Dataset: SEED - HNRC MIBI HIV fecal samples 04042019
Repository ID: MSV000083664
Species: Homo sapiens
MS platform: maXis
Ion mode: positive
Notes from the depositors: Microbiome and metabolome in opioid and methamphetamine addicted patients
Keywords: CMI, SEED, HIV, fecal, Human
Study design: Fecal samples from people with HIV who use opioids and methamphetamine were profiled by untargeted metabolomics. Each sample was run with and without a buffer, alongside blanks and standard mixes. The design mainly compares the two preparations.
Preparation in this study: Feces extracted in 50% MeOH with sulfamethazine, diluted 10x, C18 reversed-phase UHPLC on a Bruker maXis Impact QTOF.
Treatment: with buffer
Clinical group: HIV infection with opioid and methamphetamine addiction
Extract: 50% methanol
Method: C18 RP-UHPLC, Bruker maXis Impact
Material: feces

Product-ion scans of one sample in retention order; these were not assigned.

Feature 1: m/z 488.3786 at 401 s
89.064 44
121.070 81
133.092 69
147.087 29
165.098 76
177.120 25
209.126 29
233.200 100
234.203 17
277.228 83
278.232 17
359.221 60
360.225 13
471.351 18

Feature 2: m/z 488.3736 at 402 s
89.063 47
121.069 94
133.090 73
147.085 32
165.096 85
177.119 28
209.124 31
233.198 100
234.202 20
277.225 89
278.229 19
359.218 71
360.221 14
471.347 20

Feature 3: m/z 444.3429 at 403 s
89.062 27
121.068 100
122.072 10
133.089 38
147.084 18
165.095 67
166.098 8
177.118 10
209.123 21
233.196 42
234.199 9
277.223 29
315.188 62
316.191 12

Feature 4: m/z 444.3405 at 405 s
89.062 33
121.067 100
122.071 10
133.089 42
147.083 20
149.099 11
165.095 65
166.098 8
209.122 21
233.195 45
234.198 8
277.222 30
315.187 54
316.190 9

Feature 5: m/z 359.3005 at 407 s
93.072 27
95.087 62
107.087 48
109.103 55
121.104 76
123.120 22
133.103 28
135.119 100
147.120 26
149.135 66
163.151 43
177.166 22
189.167 22
359.300 55

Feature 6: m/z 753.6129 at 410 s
135.119 7
149.135 11
163.151 10
177.167 7
195.141 11
209.157 6
249.189 8
263.205 8
277.221 5
323.279 11
341.289 17
342.293 5
359.300 100
360.303 29

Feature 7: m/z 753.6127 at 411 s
133.088 5
135.119 9
149.135 13
163.151 10
177.166 8
195.141 12
209.157 7
249.189 9
263.205 7
277.221 6
323.278 13
341.289 16
359.300 100
360.303 28

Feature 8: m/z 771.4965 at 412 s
133.088 1
248.215 1
291.236 1
359.299 1
399.293 5
400.295 1
768.548 1
771.496 100

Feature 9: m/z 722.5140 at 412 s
89.061 36
121.067 14
133.088 100
147.083 14
165.093 27
177.115 49
209.120 13
247.210 71
291.236 88
292.240 19
335.262 15
705.486 34
706.490 14
722.513 58

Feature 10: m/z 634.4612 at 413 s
89.061 42
121.067 27
133.088 95
147.082 25
165.093 46
177.115 47
209.120 15
247.210 85
248.213 15
291.236 100
292.240 19
335.263 17
617.434 36
634.460 29

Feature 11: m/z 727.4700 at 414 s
89.062 1
133.089 1
247.215 1
248.216 1
724.523 1
727.470 100

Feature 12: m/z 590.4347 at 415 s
89.061 53
121.067 26
133.088 97
135.082 18
147.083 16
165.094 40
177.115 37
209.120 17
247.209 82
248.213 16
291.237 100
292.240 21
447.265 17
573.407 30

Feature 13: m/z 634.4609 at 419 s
89.061 46
121.067 25
133.088 100
147.083 19
149.098 14
165.093 32
177.115 35
247.209 72
248.213 16
291.236 87
292.240 23
491.292 14
617.434 26
634.462 21

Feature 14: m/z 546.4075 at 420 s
89.061 58
121.067 63
133.088 100
147.083 30
149.099 19
165.093 58
177.115 39
209.120 27
247.209 98
248.214 17
291.236 100
292.240 23
403.238 39
529.380 24

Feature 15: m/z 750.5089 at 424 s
87.046 95
89.060 9
121.066 14
131.072 12
133.087 18
147.083 13
165.093 16
219.126 21
233.193 55
234.197 10
277.221 65
278.222 12
321.247 9
750.508 100

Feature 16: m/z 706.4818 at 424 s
87.046 73
121.066 10
131.073 12
133.087 16
147.083 12
165.093 19
175.099 8
219.126 19
233.193 44
234.198 8
277.220 66
278.224 17
321.249 11
706.482 100

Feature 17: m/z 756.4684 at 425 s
755.464 100
756.468 39

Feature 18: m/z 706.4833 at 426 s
87.046 100
89.062 8
121.066 16
131.073 11
133.087 15
147.082 12
165.093 16
219.127 17
233.194 43
234.198 8
277.221 60
278.223 13
321.247 8
706.481 80

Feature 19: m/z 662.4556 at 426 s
87.046 100
89.061 8
121.067 16
131.072 11
133.088 12
147.082 19
165.094 26
209.120 8
219.125 20
233.193 63
277.220 76
278.224 16
321.246 10
662.455 97

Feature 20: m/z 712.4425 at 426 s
711.438 100
712.441 37

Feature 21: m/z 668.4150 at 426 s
667.411 100
668.415 36

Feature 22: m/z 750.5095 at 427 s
87.045 75
89.062 15
121.066 14
133.087 22
165.094 20
175.098 16
177.114 11
219.126 16
233.193 37
277.222 67
278.225 18
667.410 22
668.415 12
750.508 100

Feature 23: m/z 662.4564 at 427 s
87.046 100
89.061 8
121.066 14
131.072 11
133.088 14
147.083 16
165.094 21
219.126 13
233.194 57
234.198 8
277.220 63
278.225 10
321.248 8
662.455 59

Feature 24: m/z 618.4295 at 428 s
87.045 100
121.066 18
133.088 11
147.083 17
165.093 22
219.126 14
233.194 57
234.196 12
277.220 68
278.224 13
477.997 15
540.014 33
558.024 12
618.428 67

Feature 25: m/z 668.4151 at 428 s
667.412 100
668.415 36

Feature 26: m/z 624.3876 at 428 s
393.978 3
477.997 4
540.013 11
558.025 4
622.036 100
624.388 57

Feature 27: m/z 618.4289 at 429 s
87.046 100
121.068 13
133.088 10
147.083 12
165.093 18
233.193 45
234.197 10
277.221 51
393.977 13
476.001 11
477.998 17
540.013 44
558.026 15
618.428 38

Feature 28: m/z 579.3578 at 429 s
87.046 1
277.222 1
579.358 100

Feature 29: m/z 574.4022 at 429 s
87.046 100
88.049 8
121.066 15
133.088 8
147.083 15
165.093 22
209.120 6
219.126 11
233.193 51
234.197 10
277.220 53
278.224 12
321.247 5
574.401 42

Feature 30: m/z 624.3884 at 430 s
477.996 4
540.012 11
558.023 4
622.036 100
624.388 13

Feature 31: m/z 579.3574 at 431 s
87.045 1
133.088 1
233.192 1
241.108 1
277.221 1
579.358 100

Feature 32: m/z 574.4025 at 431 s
87.046 100
89.061 8
121.067 24
131.071 9
133.088 13
147.083 17
165.093 26
209.119 6
219.124 9
233.193 52
234.198 11
277.220 60
278.224 12
574.404 30

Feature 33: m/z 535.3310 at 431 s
219.047 1
535.331 100

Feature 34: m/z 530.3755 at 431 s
87.045 100
89.061 6
121.066 20
147.084 13
165.094 19
209.121 6
219.127 5
233.193 38
234.197 5
277.219 38
278.224 8
528.316 10
528.815 6
530.377 20

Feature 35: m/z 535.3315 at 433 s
89.062 1
133.088 1
165.090 1
219.046 1
233.193 1
277.220 1
423.209 1
535.332 100

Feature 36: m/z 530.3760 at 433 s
87.046 100
89.062 12
121.067 23
133.088 12
165.094 33
209.121 11
219.048 10
233.193 52
234.196 13
277.220 47
278.223 13
343.225 26
528.317 8
530.374 15

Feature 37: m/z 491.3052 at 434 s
153.054 1
169.051 1
198.090 1
379.178 2
491.304 100

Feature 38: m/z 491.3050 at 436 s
89.062 1
122.071 1
125.023 1
141.054 1
153.056 1
165.094 1
169.050 1
233.194 1
241.107 1
257.101 1
379.176 1
380.187 1
431.284 1
491.304 100

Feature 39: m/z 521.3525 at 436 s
89.061 1
133.089 2
177.113 2
184.079 2
265.166 1
341.315 1
381.189 1
481.371 5
482.381 1
519.337 24
519.840 9
521.353 100

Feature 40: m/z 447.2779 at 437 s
127.038 1
154.062 1
165.061 1
165.094 3
166.095 1
169.049 1
184.076 1
197.083 1
213.079 1
335.150 2
369.305 2
447.278 100

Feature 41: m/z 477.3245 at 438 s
89.062 2
128.956 2
165.093 3
171.060 2
172.067 2
337.165 2
343.225 2
475.315 16
475.814 13
477.325 100

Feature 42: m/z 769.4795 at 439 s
101.061 3
133.089 1
148.088 1
165.095 1
233.194 1
234.192 1
235.200 1
277.219 1
278.229 1
321.252 1
765.527 1
766.542 2
767.537 1
769.481 100

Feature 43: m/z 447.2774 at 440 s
121.069 3
133.089 5
165.095 5
166.096 3
209.122 3
337.168 3
369.303 2
447.276 100

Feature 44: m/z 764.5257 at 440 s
101.061 100
102.066 5
145.086 8
149.098 4
165.093 5
233.145 7
233.193 15
234.199 4
259.206 4
277.218 27
278.226 7
303.236 4
321.251 4
764.523 41

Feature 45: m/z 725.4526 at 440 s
101.060 2
102.066 1
233.191 1
277.220 1
722.500 1
723.504 1
725.454 100

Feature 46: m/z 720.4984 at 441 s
101.061 100
102.065 5
121.066 8
133.088 4
145.088 5
147.080 5
165.092 8
233.142 7
233.193 21
234.197 4
277.220 36
278.223 8
321.245 5
720.498 57

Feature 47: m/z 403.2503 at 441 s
111.012 5
129.016 7
293.138 10
403.251 100

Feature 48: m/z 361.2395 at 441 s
359.229 10
361.239 100

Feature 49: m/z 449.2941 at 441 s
127.041 2
369.302 4
431.309 3
447.276 41
449.293 100

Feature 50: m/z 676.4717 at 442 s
101.061 100
102.064 8
121.066 6
133.087 4
145.088 6
147.083 5
165.092 7
209.120 4
233.140 5
233.193 21
234.197 4
277.219 30
278.225 5
676.470 37

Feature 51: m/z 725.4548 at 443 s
89.062 2
101.063 3
199.093 2
277.229 2
278.224 2
725.459 100

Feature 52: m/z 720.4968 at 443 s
89.061 19
101.062 100
133.088 30
165.092 12
177.126 16
231.179 18
233.192 39
269.023 12
277.222 60
306.285 15
333.282 30
334.286 12
703.490 13
720.507 61

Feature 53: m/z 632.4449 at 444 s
101.061 100
102.064 5
121.066 7
133.088 6
145.089 4
147.083 5
165.093 10
233.142 6
233.193 24
234.197 5
277.220 29
278.221 7
321.247 6
632.444 36

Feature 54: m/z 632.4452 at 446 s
101.061 100
121.066 4
133.087 8
147.082 5
165.093 6
177.121 4
233.141 5
233.194 22
234.194 4
277.220 28
278.224 8
317.208 5
629.378 4
632.447 28

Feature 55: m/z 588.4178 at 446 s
101.061 100
102.065 8
121.066 4
133.088 4
145.087 4
147.084 6
149.098 3
165.094 8
177.113 3
233.194 19
234.197 5
277.219 24
278.225 4
588.418 21

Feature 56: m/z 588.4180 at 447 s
101.061 100
102.064 6
121.065 5
133.087 8
145.092 4
165.095 7
209.119 4
233.192 22
234.198 4
277.219 23
278.227 5
321.253 3
558.031 4
588.418 15

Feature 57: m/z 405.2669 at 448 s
123.082 2
151.076 20
152.083 3
293.140 6
403.287 5
405.266 100

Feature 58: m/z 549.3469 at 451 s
133.087 2
165.091 1
283.135 1
301.149 2
323.205 4
509.287 3
549.347 100

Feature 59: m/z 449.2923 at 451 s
151.077 4
156.077 3
447.232 3
447.314 29
449.292 100

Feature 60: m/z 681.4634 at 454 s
89.063 1
142.066 1
156.080 1
170.092 1
183.104 1
199.097 1
200.108 1
243.122 1
271.155 1
287.149 1
303.148 1
335.290 1
347.171 1
681.463 100
